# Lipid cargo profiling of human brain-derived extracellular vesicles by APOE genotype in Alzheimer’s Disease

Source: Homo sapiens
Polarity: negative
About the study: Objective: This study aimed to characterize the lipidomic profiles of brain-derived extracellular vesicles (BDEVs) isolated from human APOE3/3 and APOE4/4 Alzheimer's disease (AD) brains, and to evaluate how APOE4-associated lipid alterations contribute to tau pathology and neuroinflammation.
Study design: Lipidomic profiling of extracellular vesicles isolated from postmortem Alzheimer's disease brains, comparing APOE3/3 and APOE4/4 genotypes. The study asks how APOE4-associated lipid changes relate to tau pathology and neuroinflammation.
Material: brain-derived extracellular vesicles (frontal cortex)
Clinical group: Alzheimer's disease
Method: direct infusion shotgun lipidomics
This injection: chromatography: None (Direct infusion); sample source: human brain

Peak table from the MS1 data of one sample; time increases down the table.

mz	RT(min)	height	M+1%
686.955	2.29	7.2e4	-
821.535	2.29	6.8e4	-
940.929	2.29	6.3e4	-
600.977	2.29	5.4e4	-
733.937	2.29	5.2e4	-
819.616	2.29	4.8e4	-
822.562	2.30	9.3e4	-
791.543	2.30	9.1e4	-
888.938	2.30	8.9e4	-
845.567	2.30	8.9e4	-
568.970	2.30	8.7e4	-
782.533	2.30	8.7e4	-
818.531	2.30	8.5e4	-
780.534	2.30	8.1e4	-
834.623	2.30	8.1e4	-
631.489	2.30	7.6e4	-
768.958	2.30	7.5e4	-
876.625	2.30	7.4e4	-
795.598	2.30	7.1e4	-
786.567	2.30	6.8e4	-
858.660	2.30	6.0e4	-
640.949	2.31	9.5e4	-
618.450	2.31	9.4e4	-
685.448	2.31	9.0e4	-
856.537	2.31	9.0e4	-
698.471	2.31	8.8e4	-
756.937	2.31	8.7e4	-
794.951	2.31	8.6e4	-
593.954	2.31	8.6e4	-
904.951	2.31	8.4e4	-
636.352	2.31	7.7e4	-
804.956	2.31	7.6e4	-
619.417	2.31	7.5e4	-
786.949	2.31	7.5e4	-
584.518	2.31	7.2e4	-
842.434	2.31	7.2e4	-
693.946	2.31	7.2e4	-
744.519	2.31	7.1e4	-
674.949	2.31	7.1e4	-
808.512	2.31	7.1e4	-
892.428	2.31	6.9e4	-
694.957	2.31	6.8e4	-
708.947	2.31	6.5e4	-
602.972	2.31	6.5e4	-
800.504	2.31	6.4e4	-
702.966	2.31	6.3e4	-
787.856	2.31	6.3e4	-
724.530	2.31	6.3e4	-
660.955	2.31	6.0e4	-
723.518	2.37	6.1e4	-
569.443	2.37	5.8e4	-
902.936	2.37	4.1e4	-
718.961	2.37	4.1e4	-
880.499	2.37	4.0e4	-
860.437	2.38	7.5e4	-
967.927	2.38	5.7e4	-
686.955	2.38	5.5e4	-
952.933	2.40	4.1e4	-
852.940	2.40	3.5e4	-
631.545	2.41	5.2e4	-
818.531	2.42	9.6e4	-
959.870	2.42	5.6e4	-
834.950	2.42	4.2e4	-
876.878	2.42	4.1e4	-
889.674	2.42	4.0e4	-
736.989	2.42	3.9e4	-
655.564	2.42	4.5e4	-
970.923	2.43	5.1e4	-
830.521	2.43	4.4e4	-
791.543	2.44	9.6e4	-
859.534	2.44	7.1e4	-
882.515	2.44	6.2e4	-
898.509	2.44	5.4e4	-
943.804	2.44	5.1e4	-
934.540	2.44	5.0e4	-
872.676	2.45	4.9e4	-
876.671	2.46	6.2e4	-
819.616	2.48	8.2e4	-
701.532	2.48	8.0e4	-
795.598	2.48	7.0e4	-
686.604	2.48	6.6e4	-
727.493	2.48	6.3e4	-
658.573	2.48	5.1e4	-
914.585	2.48	4.4e4	-
917.929	2.48	4.3e4	-
788.976	2.48	4.3e4	-
761.902	2.48	4.2e4	-
910.555	2.49	6.7e4	-
918.545	2.49	5.4e4	-
846.661	2.49	5.4e4	-
734.942	2.49	5.3e4	-
744.955	2.49	4.3e4	-
902.936	2.49	4.0e4	-
864.651	2.52	7.2e4	-
668.576	2.52	4.1e4	-
741.505	2.53	8.1e4	-
806.548	2.53	6.6e4	-
848.637	2.53	6.2e4	-
728.906	2.53	5.2e4	-
779.580	2.53	5.1e4	-
